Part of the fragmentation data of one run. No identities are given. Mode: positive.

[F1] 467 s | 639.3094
337.0238 / 4.3
338.0269 / 3.5
393.0859 / 6.6
394.0894 / 10.2
395.0909 / 7.3
470.1207 / 3.1
471.1232 / 2.9
525.1779 / 5.0
526.1833 / 21.0
527.1857 / 30.6
581.2437 / 4.0
582.2452 / 42.7
583.2480 / 100.0
639.3110 / 15.7

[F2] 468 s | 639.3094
526.1940 / 3.2
527.1500 / 2.1
581.4349 / 17.1
582.2674 / 100.0
583.1643 / 77.0

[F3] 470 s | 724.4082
325.2992 / 8.7
637.3427 / 25.4
638.3569 / 100.0
639.4570 / 4.2
659.4441 / 13.7
660.3342 / 3.8
663.3336 / 7.8
664.4291 / 3.3
665.5082 / 7.9
666.2474 / 6.3
706.5152 / 25.2
707.4795 / 13.5
709.8082 / 3.5
724.3979 / 12.3

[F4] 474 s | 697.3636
325.1484 / 21.0
369.2241 / 13.7
630.1366 / 11.4
636.3870 / 18.5
637.3571 / 100.0
638.3758 / 33.1
639.3030 / 70.8
641.4097 / 14.4
659.3229 / 44.9
660.4158 / 29.8
667.5131 / 24.7
679.5398 / 23.9
680.6376 / 16.8
688.1324 / 46.4

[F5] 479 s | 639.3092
337.0225 / 3.2
338.0273 / 2.2
339.0253 / 2.2
393.0872 / 5.1
394.0892 / 7.6
395.0909 / 7.9
470.1173 / 2.3
471.1235 / 3.3
526.1829 / 14.5
527.1849 / 30.2
582.2443 / 22.8
583.2475 / 100.0
639.3134 / 15.7

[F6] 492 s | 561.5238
198.1035 / 8.7
245.2195 / 8.9
246.2048 / 8.9
247.2337 / 3.6
263.1689 / 11.4
264.2562 / 17.8
265.2770 / 7.3
280.2225 / 60.1
281.2337 / 100.0
282.2244 / 57.2
420.8754 / 3.4
542.5897 / 6.1
543.4976 / 7.4
544.4879 / 2.3

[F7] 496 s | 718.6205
184.0718 / 7.8
234.7885 / 6.7
253.0678 / 5.7
299.2365 / 43.7
299.7403 / 11.2
302.2450 / 100.0
310.9881 / 6.4
438.1581 / 19.6
439.1614 / 20.8
486.2869 / 5.3
542.2914 / 5.7
550.5341 / 5.9
661.4487 / 9.1
661.8734 / 6.3

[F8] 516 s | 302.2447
301.1432 / 61.3
301.2003 / 0.8
301.2269 / 0.6
302.1437 / 36.0
302.2452 / 100.0
302.3068 / 7.0

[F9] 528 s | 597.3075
340.2264 / 32.9
341.2122 / 16.8
403.4375 / 51.0
404.4503 / 36.8
455.3014 / 12.2
497.3989 / 15.8
511.9595 / 16.7
536.7228 / 22.6
539.2729 / 42.7
543.2952 / 36.9
544.4164 / 23.3
561.3073 / 17.9
578.5491 / 45.0
579.5442 / 100.0

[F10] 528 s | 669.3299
181.0259 / 17.7
189.0309 / 3.0
227.0470 / 2.9
245.0937 / 6.5
283.1091 / 11.7
313.1196 / 29.4
339.1719 / 2.7
353.1875 / 2.2
369.1821 / 100.0
383.1975 / 3.5
501.1421 / 3.8
557.2058 / 54.7
613.2676 / 94.4
669.3234 / 35.9

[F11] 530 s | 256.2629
88.0559 / 12.9
121.0110 / 13.6
129.0287 / 5.3
136.1267 / 5.3
155.0476 / 8.9
170.0106 / 20.4
187.0890 / 8.8
192.1768 / 7.3
197.0149 / 6.8
199.0115 / 6.2
210.0985 / 12.9
221.1389 / 14.4
238.1536 / 100.0
239.2177 / 46.9

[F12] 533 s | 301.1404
245.0784 / 1.2
301.1414 / 100.0

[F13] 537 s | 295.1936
169.0701 / 6.1
171.1884 / 7.5
199.2032 / 6.5
203.1939 / 4.7
225.1565 / 7.1
239.1774 / 7.0
245.2565 / 17.4
249.1684 / 5.0
260.2816 / 13.5
263.2115 / 65.1
267.2550 / 4.6
277.2417 / 100.0
278.2564 / 59.0
295.1917 / 38.4

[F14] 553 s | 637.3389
165.0310 / 14.6
229.0988 / 2.4
241.0625 / 7.3
297.1249 / 11.9
353.1875 / 100.0
393.0860 / 3.2
525.1516 / 4.0
525.2211 / 24.6
581.2097 / 7.3
581.2825 / 94.3
637.3409 / 98.6

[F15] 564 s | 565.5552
266.2469 / 4.3
282.2645 / 56.4
283.2860 / 100.0
284.2349 / 59.9
509.2226 / 4.6
547.8224 / 2.1

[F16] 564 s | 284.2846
114.1208 / 2.2
128.1447 / 2.1
142.1628 / 2.1
150.1660 / 2.8
164.1595 / 2.9
171.1787 / 2.3
185.1999 / 2.7
192.1991 / 2.4
199.1884 / 2.8
213.2051 / 2.5
227.2152 / 2.9
248.2676 / 64.2
266.2516 / 100.0
267.1830 / 2.9

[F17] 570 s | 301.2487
161.1184 / 2.1
301.2523 / 100.0

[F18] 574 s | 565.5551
248.2577 / 2.5
265.2878 / 2.3
266.2171 / 2.3
282.2838 / 50.8
283.2511 / 100.0
284.2080 / 48.9
509.1425 / 2.2

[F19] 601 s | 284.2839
136.1322 / 2.2
142.1466 / 2.1
150.1316 / 2.2
164.1843 / 3.1
166.1942 / 2.2
171.2143 / 2.5
178.1803 / 2.5
213.1879 / 3.5
227.2317 / 2.5
247.2900 / 2.5
248.2761 / 57.1
249.2659 / 13.3
266.2538 / 100.0
267.2190 / 25.4

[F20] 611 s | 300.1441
93.0786 / 9.6
190.1252 / 10.7
195.0774 / 11.5
214.9147 / 21.2
216.1459 / 10.6
239.9140 / 100.0
240.8631 / 20.2
242.2310 / 13.2
253.2434 / 19.2
254.2260 / 13.8
267.1004 / 14.8
275.1883 / 11.2
282.2977 / 58.8
283.1909 / 64.3

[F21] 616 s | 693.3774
114.9470 / 6.3
126.1622 / 6.6
184.0731 / 34.8
280.1635 / 7.0
322.9472 / 6.2
348.2379 / 6.6
401.0383 / 8.4
409.9300 / 6.7
470.2144 / 6.6
525.9910 / 6.8
611.3911 / 8.7
627.4565 / 6.5
674.3708 / 13.0
693.3867 / 100.0

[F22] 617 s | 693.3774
409.2836 / 18.3
410.3491 / 17.6
573.3732 / 17.4
595.4453 / 16.6
608.1032 / 54.2
608.9836 / 18.3
611.1397 / 35.7
633.3017 / 39.0
635.1075 / 72.6
657.2104 / 24.4
666.9757 / 15.9
674.3912 / 31.3
675.4605 / 100.0
676.4839 / 42.9

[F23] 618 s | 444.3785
128.9534 / 100.0
231.9864 / 19.5
245.3074 / 21.4
300.1439 / 73.4
301.1903 / 22.8
311.2946 / 63.7
325.3289 / 48.9
336.7701 / 21.8
388.1165 / 59.3
434.0896 / 25.8

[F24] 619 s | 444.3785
304.1355 / 26.6
325.3438 / 33.3
326.0090 / 32.0
359.0666 / 71.5
359.9366 / 38.8
363.0104 / 39.6
383.9804 / 49.2
384.8257 / 32.6
386.0875 / 26.2
386.9647 / 87.2
388.2483 / 28.5
408.0732 / 28.8
426.2157 / 100.0
427.2880 / 78.8

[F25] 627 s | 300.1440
111.9980 / 13.5
133.1235 / 13.4
137.1807 / 9.5
168.1182 / 10.5
199.1175 / 9.6
214.9857 / 19.1
220.2334 / 8.6
225.1197 / 7.1
239.9663 / 33.6
253.2911 / 15.4
259.1345 / 9.3
267.7845 / 18.4
282.3297 / 98.9
283.2471 / 100.0

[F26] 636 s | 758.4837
128.9531 / 8.7
133.0856 / 7.2
149.0453 / 7.0
164.9221 / 12.5
184.0732 / 100.0
191.1428 / 17.3
219.1764 / 7.8
263.7475 / 6.2
281.0510 / 22.4
283.2638 / 14.1
299.0614 / 9.4
341.0173 / 18.0
355.0720 / 13.5
505.2316 / 18.3

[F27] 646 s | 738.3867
128.9532 / 8.4
214.1880 / 4.4
254.2640 / 4.4
302.1093 / 9.1
325.2381 / 5.0
340.6525 / 4.0
373.1948 / 4.9
433.4023 / 4.7
520.2764 / 13.9
548.2537 / 12.0
629.0750 / 4.5
706.2361 / 4.5
721.3842 / 6.4
738.3769 / 100.0

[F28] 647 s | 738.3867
548.2481 / 68.6
652.7463 / 100.0
653.3525 / 94.3
654.2226 / 49.8
656.3186 / 70.7
677.6750 / 47.8
678.6352 / 93.5
679.6111 / 65.8
680.3688 / 83.2
681.2148 / 49.3
693.9264 / 54.0
719.9729 / 75.6
720.8223 / 72.8
721.7734 / 93.2

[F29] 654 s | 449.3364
141.1221 / 16.1
243.0949 / 25.6
279.3481 / 26.9
290.1690 / 11.8
291.2496 / 15.5
329.2106 / 20.8
363.9216 / 19.6
389.3001 / 46.1
391.2360 / 21.3
407.2870 / 13.8
414.4241 / 15.5
416.9985 / 26.5
431.4221 / 100.0
432.4036 / 18.8

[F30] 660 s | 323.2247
109.0600 / 0.6
165.0940 / 0.6
167.2062 / 0.7
196.2139 / 0.7
235.1660 / 0.9
249.2188 / 0.7
263.1715 / 1.6
277.3177 / 0.6
281.0728 / 0.8
287.1788 / 0.7
288.2118 / 0.7
305.2524 / 10.2
306.3182 / 2.3
323.2271 / 100.0

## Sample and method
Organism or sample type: Homo sapiens
Preparation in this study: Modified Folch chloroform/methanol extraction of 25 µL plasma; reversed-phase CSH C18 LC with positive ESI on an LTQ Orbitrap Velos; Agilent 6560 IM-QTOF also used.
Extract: modified Folch chloroform/methanol
Material: plasma
Method: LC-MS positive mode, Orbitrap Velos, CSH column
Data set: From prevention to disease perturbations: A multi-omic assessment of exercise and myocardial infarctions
